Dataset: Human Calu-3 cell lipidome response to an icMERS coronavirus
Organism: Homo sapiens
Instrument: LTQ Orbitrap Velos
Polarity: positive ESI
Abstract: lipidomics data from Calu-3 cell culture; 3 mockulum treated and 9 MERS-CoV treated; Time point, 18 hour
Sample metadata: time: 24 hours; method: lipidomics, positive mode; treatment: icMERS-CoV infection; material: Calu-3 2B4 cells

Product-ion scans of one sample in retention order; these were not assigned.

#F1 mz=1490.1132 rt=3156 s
732.630	90
746.645	12
758.665	100
772.670	14
915.684	5
941.702	6
1431.105	6

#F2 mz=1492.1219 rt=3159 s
732.673	79
733.682	94
734.648	33
746.710	11
747.753	15
748.795	6
758.683	74
759.682	100
760.674	43
772.688	10
773.686	17
774.766	7
915.702	4
916.788	6
941.737	5
942.780	7
1432.001	5
1433.151	9

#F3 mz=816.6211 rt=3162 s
183.999	71
605.707	31
617.437	7
629.640	9
630.770	18
631.673	100
675.699	19
718.720	7
757.559	30
758.626	28
798.652	15
799.830	9

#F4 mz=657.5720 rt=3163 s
143.040	24
146.108	20
173.151	15
181.190	14
185.086	16
190.112	15
200.162	17
201.051	23
203.189	50
204.163	14
215.179	14
216.138	17
229.196	21
268.147	25
298.283	23
314.250	14
315.347	14
316.289	16
341.405	27
342.306	73
343.346	43
371.445	46
372.411	100
373.340	96
583.629	25
601.669	17
639.744	55
640.679	17

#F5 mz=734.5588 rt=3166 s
183.980	100
184.975	29
185.962	10

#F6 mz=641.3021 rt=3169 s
267.232	84
340.013	32
622.403	5
623.617	27
624.347	100

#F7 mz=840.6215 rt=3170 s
629.533	8
641.649	6
653.724	4
654.718	14
655.675	90
699.595	38
781.784	5
782.667	100
822.866	7

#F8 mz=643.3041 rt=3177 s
267.273	36
268.257	15
269.291	10
285.282	5
340.004	8
341.231	9
342.004	14
359.367	17
626.202	100

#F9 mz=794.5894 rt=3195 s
184.004	100
185.007	19
186.064	6
387.383	9
403.374	4
607.723	6
608.685	5
609.639	11
611.534	6
614.730	4
636.654	5
650.975	8
651.772	8
652.686	5
653.643	43
735.527	9
751.534	4
776.471	7
777.763	5

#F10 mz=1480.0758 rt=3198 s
720.557	40
721.609	95
722.622	41
733.648	5
734.697	9
735.683	16
736.708	8
746.646	7
747.699	8
748.627	7
758.587	52
759.650	100
760.614	44
772.768	7
773.713	13
774.822	9
904.816	6
905.837	7
942.842	6
1420.171	5
1421.073	7

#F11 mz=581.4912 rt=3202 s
133.019	5
135.012	6
145.141	4
171.063	6
185.092	5
201.103	6
209.205	4
261.291	5
265.205	7
267.179	14
277.304	7
279.250	100
283.224	15
285.238	5
301.262	4
423.493	5
489.513	11
507.503	6
525.198	11
563.510	47
564.487	15

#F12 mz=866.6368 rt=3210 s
184.038	5
649.438	4
656.760	21
682.758	12
684.528	6
766.674	5
808.752	13
809.684	100
849.679	11

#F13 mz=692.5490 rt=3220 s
184.043	100
185.040	23
186.022	8
451.392	5

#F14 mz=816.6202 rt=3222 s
184.034	8
605.670	33
631.702	100
675.627	24
718.696	6
757.611	12
758.682	9

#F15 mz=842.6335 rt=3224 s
183.959	100
655.665	8
656.674	16
657.651	80
783.603	9
784.630	23

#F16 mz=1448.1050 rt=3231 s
690.604	81
704.594	12
758.640	100
772.640	15
873.641	5
941.690	7
1389.062	4

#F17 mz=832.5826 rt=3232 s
183.988	100
355.109	7
649.699	8
772.631	10
773.581	59

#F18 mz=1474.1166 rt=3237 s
690.616	68
704.698	11
716.680	10
758.689	11
783.845	4
784.671	100
798.764	15
967.769	9
1415.131	6

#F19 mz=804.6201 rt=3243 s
605.585	100
649.580	16
745.551	13
746.586	15

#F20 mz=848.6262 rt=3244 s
183.989	6
221.909	21
564.299	9
566.359	10
605.630	9
627.572	10
649.666	33
661.748	4
663.673	32
665.495	21
666.576	6
747.590	100
750.640	9
780.503	6
788.617	4
789.515	13
790.559	37
830.852	18
831.683	11
848.614	14

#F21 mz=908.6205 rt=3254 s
287.002	18
348.327	19
357.265	12
429.147	11
431.352	26
502.369	18
504.523	48
580.493	12
591.297	12
611.859	11
625.652	35
627.545	13
649.693	39
659.823	15
714.815	24
716.915	13
722.800	11
741.846	24
746.720	13
768.790	43
813.700	16
833.217	11
848.619	100
849.681	29
865.751	25
879.407	12
890.797	92
891.606	80

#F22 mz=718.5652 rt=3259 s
183.992	100
184.974	19
477.331	4

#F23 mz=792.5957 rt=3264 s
184.034	62
184.994	7
607.687	11
651.667	100

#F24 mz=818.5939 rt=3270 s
183.996	100
184.968	27
185.979	7
551.503	6
552.412	8
633.672	23
759.552	12

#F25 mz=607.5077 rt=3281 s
261.218	5
265.243	5
267.230	4
279.255	100
291.218	4
309.306	6
551.404	18
589.589	19

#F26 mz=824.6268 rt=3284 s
184.088	49
185.069	11
186.158	5
221.951	5
389.386	11
464.456	17
525.527	4
613.636	5
625.626	76
627.630	10
639.646	96
640.248	4
641.633	8
700.894	5
726.794	11
740.553	4
741.938	6
742.767	17
765.619	26
766.822	100
792.831	4
806.801	30
807.739	9

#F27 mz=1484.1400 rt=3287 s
716.678	15
717.786	19
718.714	100
732.710	11
766.686	86
767.702	21
768.678	8
780.701	16
901.745	5
949.741	10
1425.185	6

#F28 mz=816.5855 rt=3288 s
183.994	100
550.424	15
605.711	6
631.687	58
756.622	19
757.617	48

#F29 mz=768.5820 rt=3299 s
183.991	100
185.000	19
185.994	5
527.377	7
709.540	10

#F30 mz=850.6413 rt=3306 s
142.858	4
184.073	100
185.077	16
186.075	5
222.014	7
358.973	4
574.314	4
651.529	8
667.418	5

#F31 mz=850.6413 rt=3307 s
183.974	16
464.446	5
551.806	11
561.545	4
650.463	5
651.595	100
665.590	11
667.480	9
729.590	5
749.695	17
752.787	8
768.696	23
790.574	5
791.614	17
792.698	28
832.820	11

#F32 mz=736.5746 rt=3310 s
184.018	100
184.994	26
186.002	11
378.299	7

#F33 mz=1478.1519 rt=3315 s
718.594	100
719.608	47
732.656	10
733.629	6
734.607	6
744.640	12
745.718	6
760.600	64
761.623	32
774.623	14
775.701	7
943.632	8
944.660	5
1420.084	6

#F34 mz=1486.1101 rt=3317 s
718.710	72
719.746	5
732.803	17
742.741	38
743.764	12
744.719	64
756.753	12
758.751	8
767.838	7
768.784	100
782.838	19
901.794	11
951.891	5
1427.344	9

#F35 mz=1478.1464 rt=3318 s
717.705	7
718.650	100
732.700	10
734.641	6
744.677	9
760.681	70
761.682	5
774.692	14
943.732	10
1419.230	5

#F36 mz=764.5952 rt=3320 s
184.073	100
185.077	43
186.078	42
187.081	9

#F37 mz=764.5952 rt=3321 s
184.011	100
185.018	48
186.025	44
187.028	12
705.583	24

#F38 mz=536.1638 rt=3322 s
147.066	15
149.045	47
167.056	5
221.085	14
223.064	10
239.095	4
281.051	100
299.062	67
326.966	12
341.018	15
344.977	17
359.029	10
415.037	49

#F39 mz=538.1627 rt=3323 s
147.066	25
149.045	78
150.044	10
151.042	20
167.055	9
221.084	17
223.066	11
225.057	7
281.051	89
282.052	44
283.048	100
299.062	60
300.062	30
301.059	72
326.965	8
328.964	16
341.018	8
342.017	6
343.015	23
344.976	8
345.977	7
346.974	22
359.029	6
361.026	14
415.036	13
416.037	15
417.035	93
505.106	7

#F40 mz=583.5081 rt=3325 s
135.084	5
201.107	4
203.239	8
261.237	5
267.257	7
269.208	21
271.220	5
277.269	7
279.247	100
285.180	14
287.213	6
425.433	5
491.521	17
509.576	8
547.548	7
565.563	31

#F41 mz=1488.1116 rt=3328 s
742.704	17
744.830	100
746.868	7
760.104	5
768.689	6
769.768	11
782.726	8
829.938	9
925.915	7

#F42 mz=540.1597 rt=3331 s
147.065	18
149.045	52
149.062	10
150.044	9
151.041	41
221.084	11
223.080	12
225.062	11
281.051	27
282.051	34
283.048	100
284.049	36
285.046	32
299.061	22
300.062	18
301.059	69
302.059	24
303.056	25
328.962	10
330.961	8
343.016	14
345.012	10
346.974	12
348.971	13
361.024	9
417.035	22
418.035	21
419.032	79

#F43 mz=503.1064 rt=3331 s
147.066	32
149.045	100
167.055	13
221.084	26
239.095	9
281.051	93
299.062	61
326.966	30
341.018	22
344.977	42
359.029	17
415.037	51

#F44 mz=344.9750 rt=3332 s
149.207	100
166.424	83
205.325	19
243.191	10
251.502	18
289.508	44
327.174	40

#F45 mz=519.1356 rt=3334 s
147.066	22
149.045	57
170.129	4
172.015	6
207.026	4
219.158	4
221.085	13
223.065	6
239.092	6
281.051	100
287.162	4
299.062	75
326.967	16
341.018	10
344.978	24
347.786	4
359.029	7
415.035	18
491.124	4

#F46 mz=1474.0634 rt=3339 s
387.314	20
390.337	4
490.402	9
510.446	7
706.689	9
720.614	10
724.748	15
730.746	63
732.619	25
742.688	7
744.672	100
749.661	19
750.690	21
756.701	10
758.674	14
768.671	56
770.839	27
783.134	9
816.687	22
913.771	28
950.121	26

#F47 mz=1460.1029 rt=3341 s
692.600	18
716.719	9
718.641	42
732.634	5
742.851	100
768.527	50
770.978	10
832.533	6

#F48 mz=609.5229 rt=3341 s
175.002	5
187.120	4
269.185	7
277.220	4
279.234	100
285.278	11
287.317	4
305.275	24
311.289	10
355.113	14
517.549	7
535.651	6
573.581	5
591.563	35

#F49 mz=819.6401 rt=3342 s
183.984	100
185.006	12
634.723	5
760.625	23
761.696	63

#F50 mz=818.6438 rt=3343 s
183.948	100
552.428	7
633.583	11
677.656	5
759.516	23
760.617	48

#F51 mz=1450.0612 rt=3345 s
337.362	6
364.243	28
365.290	9
387.415	10
388.329	5
390.249	14
559.602	5
560.659	5
609.592	11
610.647	6
690.711	13
691.676	5
700.607	49
701.599	24
733.647	6
750.615	100
751.704	68
760.767	20
761.652	6
923.900	12
948.826	4
949.736	4
972.830	12
973.909	11
